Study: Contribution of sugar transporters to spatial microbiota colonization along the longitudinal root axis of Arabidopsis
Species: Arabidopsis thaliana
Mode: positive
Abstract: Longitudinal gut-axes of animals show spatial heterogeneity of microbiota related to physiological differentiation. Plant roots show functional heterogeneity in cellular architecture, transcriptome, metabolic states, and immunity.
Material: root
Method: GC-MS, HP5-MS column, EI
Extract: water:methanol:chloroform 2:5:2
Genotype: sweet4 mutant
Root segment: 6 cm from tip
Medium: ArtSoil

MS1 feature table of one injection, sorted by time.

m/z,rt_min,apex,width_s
174.1,14.90,2.9e3,2
209.0,14.90,2.3e3,2
156.0,14.90,2.0e3,3
230.1,14.91,1.6e4,2
201.1,14.91,1.6e4,2
235.1,14.91,1.5e4,2
130.1,14.91,1.3e4,2
163.0,14.91,1.1e4,2
134.0,14.91,1.0e4,2
231.1,14.91,1.0e4,2
221.0,14.91,9.7e3,2
234.1,14.91,9.2e3,2
143.0,14.91,9.1e3,2
177.0,14.91,8.9e3,2
214.1,14.91,8.8e3,2
268.1,14.91,8.1e3,2
101.0,14.91,8.0e3,2
278.1,14.91,8.0e3,2
203.1,14.91,7.2e3,2
292.1,14.91,7.1e3,2
175.0,14.91,6.9e3,2
376.2,14.91,6.6e3,2
186.1,14.91,6.4e3,2
102.0,14.91,6.4e3,2
337.1,14.91,6.3e3,2
172.0,14.91,5.9e3,2
300.1,14.91,5.7e3,3
245.1,14.91,5.2e3,2
83.0,14.91,4.9e3,2
232.1,14.91,4.6e3,2
242.1,14.91,4.5e3,2
269.1,14.91,4.5e3,2
247.1,14.91,4.0e3,2
215.0,14.91,4.0e3,2
331.1,14.91,3.7e3,2
279.1,14.91,3.7e3,2
302.1,14.91,3.5e3,2
275.1,14.91,3.4e3,2
347.1,14.91,3.3e3,2
259.1,14.91,3.3e3,2
210.1,14.91,3.2e3,2
344.1,14.91,3.1e3,2
270.1,14.91,3.0e3,2
114.0,14.91,2.9e3,2
377.1,14.91,2.9e3,2
262.1,14.91,2.8e3,2
304.1,14.91,2.7e3,2
228.1,14.91,2.7e3,2
99.0,14.91,2.2e3,4
464.2,14.91,2.2e3,2
364.2,14.91,2.1e3,2
151.0,14.91,2.1e3,2
96.0,14.91,2.0e3,4
190.0,14.91,1.2e4,2
306.1,14.91,7.8e3,2
274.1,14.91,6.6e3,2
169.0,14.91,5.2e3,2
135.0,14.91,4.9e3,2
173.0,14.91,4.9e3,2
116.1,14.91,4.9e3,2
273.1,14.91,4.2e3,2
188.1,14.91,3.6e3,2
332.1,14.91,3.3e3,2
187.0,14.91,3.3e3,2
222.0,14.91,2.9e3,2
342.1,14.91,2.8e3,2
142.0,14.91,2.7e3,3
178.0,14.91,2.6e3,2
128.0,14.91,2.6e3,3
97.0,14.91,2.5e3,3
333.1,14.91,2.5e3,3
88.0,14.91,2.1e3,2
144.0,14.91,2.1e3,2
276.1,14.91,1.9e3,2
216.1,14.91,4.2e3,2
365.2,14.91,3.8e3,2
113.0,14.91,3.0e3,3
374.1,14.91,2.6e3,2
196.0,14.91,2.0e3,2
200.0,14.91,2.0e3,3
202.1,14.92,7.7e3,2
328.1,14.93,4.0e3,2
180.0,14.95,3.2e3,2
100.0,14.95,1.3e4,2
179.1,14.95,1.0e4,2
382.2,14.95,3.9e3,2
355.1,14.95,3.5e3,2
265.0,14.95,3.0e3,2
354.2,14.95,5.7e3,2
245.1,14.96,4.5e3,2
315.1,14.96,2.1e3,2
299.2,14.97,2.4e3,2
262.1,14.97,2.4e3,2
390.1,14.97,2.3e3,2
117.0,15.01,1.2e4,2
244.1,15.01,5.4e3,2
129.0,15.01,9.6e3,2
183.0,15.01,2.2e3,2
157.0,15.02,9.9e3,2
189.0,15.02,9.5e3,2
